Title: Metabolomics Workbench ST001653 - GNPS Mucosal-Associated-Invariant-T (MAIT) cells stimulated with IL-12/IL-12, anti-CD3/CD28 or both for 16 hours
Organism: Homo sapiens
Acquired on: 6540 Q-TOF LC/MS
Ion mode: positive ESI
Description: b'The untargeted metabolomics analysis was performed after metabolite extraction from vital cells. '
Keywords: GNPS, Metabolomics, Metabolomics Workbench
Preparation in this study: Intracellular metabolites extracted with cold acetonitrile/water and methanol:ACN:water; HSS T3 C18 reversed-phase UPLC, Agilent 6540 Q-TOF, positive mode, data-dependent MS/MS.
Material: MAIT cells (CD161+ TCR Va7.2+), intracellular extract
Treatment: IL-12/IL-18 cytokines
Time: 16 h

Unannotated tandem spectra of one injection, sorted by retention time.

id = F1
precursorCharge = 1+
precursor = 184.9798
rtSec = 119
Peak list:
61.084   100%, 77.038   41%, 87.100   43%,
96.969   5%, 134.085   17%, 164.967   7%

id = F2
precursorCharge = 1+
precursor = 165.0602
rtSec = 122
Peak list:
62.981   37%, 63.014   3%, 63.041   2%,
65.038   17%, 65.063   2%, 84.959   100%,
85.005   3%

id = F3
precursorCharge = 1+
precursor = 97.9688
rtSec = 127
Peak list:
63.296   13%, 70.994   11%, 71.485   31%,
80.974   100%

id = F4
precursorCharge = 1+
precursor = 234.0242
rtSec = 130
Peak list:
61.003   100%, 61.041   6%, 71.048   68%,
71.073   4%, 80.944   43%, 84.960   44%,
103.011   25%, 103.022   11%, 125.080   54%,
125.108   3%, 151.989   84%, 152.044   4%,
171.102   40%, 176.067   45%

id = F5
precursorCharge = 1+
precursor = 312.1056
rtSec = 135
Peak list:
80.949   100%, 80.984   5%, 92.049   23%,
92.070   3%, 122.896   20%, 136.058   32%,
138.904   19%, 159.064   33%, 210.951   5%,
232.834   19%, 232.866   51%, 232.904   5%,
232.926   2%, 241.116   11%, 271.182   39%,
271.244   3%, 295.028   5%, 312.103   35%

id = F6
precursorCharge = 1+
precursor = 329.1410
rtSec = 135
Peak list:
84.080   30%, 84.119   2%, 136.059   36%,
136.093   4%, 160.071   2%, 176.063   100%,
176.124   6%, 222.912   32%, 243.102   17%,
243.134   4%, 271.074   34%, 273.201   3%

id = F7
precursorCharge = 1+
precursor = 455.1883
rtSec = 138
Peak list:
105.866   15%, 135.871   8%, 164.928   45%,
176.068   100%, 176.124   6%, 199.204   5%,
217.844   14%, 225.066   11%, 248.145   68%,
304.052   13%, 304.742   8%, 339.400   28%,
340.387   6%, 351.935   41%, 351.973   11%,
433.235   3%, 455.185   37%

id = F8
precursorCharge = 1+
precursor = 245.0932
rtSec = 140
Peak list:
60.002   27%, 82.944   100%, 82.968   13%,
101.979   10%, 137.049   5%, 153.065   94%,
153.097   12%, 173.017   87%, 216.174   91%,
216.249   3%

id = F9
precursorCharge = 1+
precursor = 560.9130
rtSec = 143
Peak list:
86.921   15%, 132.104   55%, 136.059   44%,
205.954   7%, 218.836   3%, 232.084   69%,
232.124   5%, 280.885   31%, 287.967   4%,
322.113   12%, 363.342   7%, 384.684   39%,
412.020   32%, 431.123   11%, 434.941   54%,
446.194   10%, 446.801   32%, 446.853   20%,
459.936   68%, 459.993   5%, 479.295   18%,
505.936   100%, 506.001   9%, 506.049   10%

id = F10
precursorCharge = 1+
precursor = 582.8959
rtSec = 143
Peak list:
207.243   24%, 251.090   100%, 334.782   58%,
336.810   94%, 349.426   29%, 352.078   9%,
353.104   12%, 371.371   48%, 371.411   5%,
371.443   38%, 371.782   28%, 374.048   25%,
397.118   19%, 399.820   23%, 406.161   22%,
406.189   10%, 454.474   5%, 497.872   24%,
519.609   8%, 530.337   21%, 582.894   83%

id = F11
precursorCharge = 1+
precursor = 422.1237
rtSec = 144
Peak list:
76.021   57%, 80.948   88%, 80.983   6%,
130.049   95%, 166.062   49%, 254.022   28%,
257.010   27%, 257.248   3%, 257.283   39%,
259.245   39%, 328.390   15%, 338.887   28%,
377.174   67%, 377.227   6%, 378.200   7%,
380.111   8%, 394.855   100%

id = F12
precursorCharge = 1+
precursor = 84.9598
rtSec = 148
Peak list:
61.928   100%, 61.950   11%, 82.361   4%,
82.513   5%

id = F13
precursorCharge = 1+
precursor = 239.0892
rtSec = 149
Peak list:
65.039   100%, 65.076   5%, 86.057   58%,
93.068   96%, 206.974   52%, 208.871   5%,
217.010   4%, 224.029   39%

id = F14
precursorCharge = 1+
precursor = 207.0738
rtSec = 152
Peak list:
122.096   42%, 136.062   11%, 137.046   100%,
137.070   16%, 137.095   7%, 147.909   68%,
149.903   46%, 149.997   17%, 167.917   42%,
168.020   4%, 192.826   11%

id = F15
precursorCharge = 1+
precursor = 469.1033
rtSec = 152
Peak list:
80.948   100%, 80.993   4%, 89.000   10%,
177.033   26%, 211.024   23%, 222.911   19%,
229.162   4%, 231.045   8%, 232.044   38%,
232.122   1%, 235.016   14%, 237.034   20%,
266.833   3%, 267.281   11%, 267.974   6%,
286.964   4%, 297.833   2%, 308.909   11%,
315.221   8%, 317.870   9%, 331.768   1%,
412.857   2%

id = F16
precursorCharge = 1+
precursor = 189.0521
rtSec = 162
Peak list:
70.978   5%, 72.937   36%, 100.985   28%,
103.955   54%, 103.986   4%, 124.989   97%,
125.022   5%, 125.041   4%, 125.139   13%,
130.086   25%, 132.901   76%, 132.967   2%,
136.868   45%, 136.899   6%, 144.032   15%,
146.019   80%, 146.919   76%, 146.988   3%,
152.902   100%, 152.964   6%

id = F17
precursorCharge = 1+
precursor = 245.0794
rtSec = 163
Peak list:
62.058   32%, 120.083   100%, 133.011   11%,
146.078   6%, 167.194   19%, 192.877   7%

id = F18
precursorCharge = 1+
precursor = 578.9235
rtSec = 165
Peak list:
80.899   2%, 97.027   65%, 97.068   3%,
122.079   14%, 136.060   100%, 136.110   4%,
152.908   17%, 152.942   2%, 178.073   21%,
197.906   11%, 231.072   44%, 255.738   5%,
386.884   10%, 407.105   5%, 411.007   11%,
416.840   25%, 446.871   38%, 446.937   2%,
448.026   12%, 448.914   3%, 449.357   8%,
454.740   30%, 462.935   34%, 465.978   24%,
486.799   10%, 494.773   4%, 522.882   18%,
534.858   9%, 542.892   52%, 560.916   3%,
561.911   25%

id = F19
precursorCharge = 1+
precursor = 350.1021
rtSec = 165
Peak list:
76.019   28%, 76.036   6%, 84.043   30%,
90.100   11%, 100.018   40%, 100.063   3%,
129.106   22%, 136.060   100%, 136.110   4%,
142.033   22%, 146.025   48%, 146.081   3%,
152.055   52%, 162.023   51%, 162.213   10%,
177.064   38%, 177.115   2%, 178.074   48%,
194.887   30%, 194.936   3%, 205.199   20%,
221.063   46%, 221.116   3%, 231.855   4%,
232.289   23%, 234.059   41%, 234.112   3%,
237.009   14%, 244.096   5%

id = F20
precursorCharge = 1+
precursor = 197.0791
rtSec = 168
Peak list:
83.050   9%, 83.068   29%, 83.088   6%,
84.960   100%, 113.963   10%, 138.964   65%,
156.926   4%, 193.102   69%, 193.163   5%

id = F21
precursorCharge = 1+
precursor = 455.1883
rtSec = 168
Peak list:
109.077   100%, 109.127   9%, 136.061   29%,
171.973   4%, 213.093   11%, 220.075   11%,
247.833   36%, 248.802   19%, 248.825   7%,
252.007   7%, 350.056   43%, 350.132   3%,
365.699   31%, 455.187   14%

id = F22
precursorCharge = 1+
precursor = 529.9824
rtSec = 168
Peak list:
77.029   31%, 107.087   15%, 188.165   10%,
221.855   7%, 234.052   12%, 274.208   43%,
274.226   19%, 297.917   100%, 309.170   15%,
442.766   26%, 456.943   10%, 480.503   22%,
492.904   18%

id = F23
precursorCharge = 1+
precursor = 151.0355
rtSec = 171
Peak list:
60.985   21%, 66.020   59%, 66.055   5%,
68.982   100%, 69.028   3%, 69.077   2%,
70.978   6%, 82.041   22%, 82.068   2%,
105.067   9%, 108.080   35%, 110.959   18%

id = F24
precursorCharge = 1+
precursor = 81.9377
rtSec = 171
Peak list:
65.965   16%, 81.937   100%

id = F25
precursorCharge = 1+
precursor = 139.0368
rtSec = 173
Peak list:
71.928   16%, 71.949   1%, 73.060   2%,
93.043   31%, 94.047   16%, 95.973   24%,
97.970   100%, 98.899   2%, 98.908   1%,
98.936   27%, 98.963   2%, 100.932   7%,
100.944   3%, 100.956   2%, 120.952   10%,
121.036   8%, 133.900   7%

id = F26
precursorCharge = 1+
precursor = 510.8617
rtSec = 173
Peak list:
78.023   16%, 87.885   22%, 161.023   36%,
193.985   24%, 253.224   4%, 269.882   10%,
377.141   51%, 399.224   76%, 437.257   22%,
439.982   36%, 440.017   10%, 510.861   100%

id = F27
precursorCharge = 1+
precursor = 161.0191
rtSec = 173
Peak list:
112.904   85%, 116.056   100%, 129.006   76%,
143.015   23%

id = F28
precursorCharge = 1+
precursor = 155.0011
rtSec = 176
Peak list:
68.024   46%, 68.048   3%, 68.065   2%,
69.930   4%, 70.960   16%, 71.948   35%,
71.969   4%, 72.936   73%, 72.985   72%,
73.045   2%, 74.930   15%, 80.963   9%,
81.037   3%, 82.982   50%, 83.022   5%,
84.036   5%, 89.039   2%, 89.071   5%,
92.967   7%, 106.990   26%, 108.994   42%,
109.047   2%, 111.012   100%, 111.065   2%,
115.939   12%, 116.978   21%, 125.057   5%

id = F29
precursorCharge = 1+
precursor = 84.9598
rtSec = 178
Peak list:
75.967   6%, 79.946   4%, 84.957   100%

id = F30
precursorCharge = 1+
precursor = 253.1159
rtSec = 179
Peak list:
83.984   100%, 84.021   6%, 85.057   13%,
102.018   71%, 102.042   11%, 113.984   89%,
120.955   4%, 132.931   38%, 140.911   48%,
150.944   58%, 172.982   44%, 200.884   46%,
212.902   45%

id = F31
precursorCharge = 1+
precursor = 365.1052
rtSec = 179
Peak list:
80.958   3%, 102.035   42%, 104.087   6%,
135.030   59%, 135.082   4%, 136.071   59%,
136.107   5%, 156.906   31%, 200.089   5%,
209.864   42%, 209.902   2%, 216.896   45%,
216.971   2%, 234.981   92%, 235.049   5%,
255.148   5%, 276.898   21%, 304.112   26%,
304.158   2%, 305.149   26%, 308.891   22%,
313.257   44%, 330.184   46%, 334.795   23%,
344.847   10%, 347.861   38%, 347.945   4%,
365.105   100%

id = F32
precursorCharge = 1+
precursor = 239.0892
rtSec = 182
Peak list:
74.930   100%, 84.958   48%, 133.908   22%,
168.904   67%, 170.944   30%, 200.804   55%

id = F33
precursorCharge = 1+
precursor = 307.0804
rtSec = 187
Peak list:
70.063   31%, 84.043   100%, 84.092   4%,
97.969   36%, 97.991   5%, 129.102   33%,
136.058   25%, 136.111   3%, 139.029   45%,
146.861   41%, 149.037   53%, 149.090   5%,
149.111   4%, 152.985   8%, 162.856   6%,
172.034   66%, 176.016   45%, 177.786   6%,
195.112   48%, 195.151   5%, 218.991   32%,
225.280   18%, 226.810   43%, 226.860   4%,
233.050   47%, 233.106   3%, 234.838   8%,
235.012   34%, 235.834   12%, 273.132   7%

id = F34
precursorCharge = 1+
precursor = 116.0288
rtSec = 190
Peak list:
76.929   59%, 76.995   2%, 85.010   100%,
85.057   7%, 89.906   63%, 89.932   6%,
89.947   5%, 90.903   36%, 90.941   2%,
91.010   3%

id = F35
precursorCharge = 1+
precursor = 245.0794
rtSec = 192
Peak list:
70.066   41%, 72.081   100%, 115.996   10%,
131.016   15%, 136.060   10%, 140.985   43%,
140.997   18%, 150.099   6%, 152.017   44%,
152.877   11%, 172.860   28%, 180.104   11%,
199.140   7%, 208.925   7%, 209.254   14%

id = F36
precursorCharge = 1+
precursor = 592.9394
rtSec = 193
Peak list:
98.059   31%, 98.103   3%, 136.061   47%,
136.098   3%, 137.063   32%, 152.058   100%,
152.121   4%, 231.071   40%, 312.051   58%,
313.292   9%, 322.801   9%, 351.920   15%,
396.960   28%, 396.999   7%, 407.852   8%,
408.933   27%, 447.095   5%, 447.786   5%,
455.933   16%, 462.869   36%, 472.355   94%,
474.867   10%, 489.785   43%, 510.678   8%,
530.282   19%, 542.896   45%, 542.960   4%,
543.724   4%, 545.162   2%, 558.984   7%,
560.910   46%, 561.326   13%, 561.915   25%,
562.300   6%, 562.329   10%, 563.398   4%

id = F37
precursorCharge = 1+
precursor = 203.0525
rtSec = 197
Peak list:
62.060   38%, 77.923   4%, 84.011   61%,
102.054   60%, 124.141   12%, 130.114   6%,
156.886   100%, 156.939   6%, 156.957   6%,
160.177   11%

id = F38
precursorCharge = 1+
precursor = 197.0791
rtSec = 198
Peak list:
72.935   40%, 94.966   47%, 96.959   78%,
111.043   72%, 117.935   24%, 117.950   7%,
120.951   41%, 121.102   100%, 121.139   7%,
145.874   13%, 150.883   65%, 150.935   6%,
152.079   10%

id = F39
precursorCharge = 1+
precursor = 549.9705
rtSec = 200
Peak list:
136.062   100%, 136.112   5%, 319.939   2%,
341.082   4%, 345.257   8%, 354.654   2%,
379.898   16%, 381.047   3%, 416.018   24%,
425.135   4%, 426.059   4%, 429.732   16%,
452.445   2%, 464.940   2%, 470.798   5%,
496.690   12%, 514.777   4%, 515.698   5%,
531.958   16%, 532.664   9%, 533.059   2%,
549.963   9%

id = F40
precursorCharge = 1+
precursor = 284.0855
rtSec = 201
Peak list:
74.931   15%, 88.040   27%, 95.094   5%,
136.060   100%, 136.111   9%, 136.127   6%,
140.967   17%, 156.961   12%, 190.891   52%,
238.890   4%, 250.212   28%, 267.079   48%,
281.276   15%
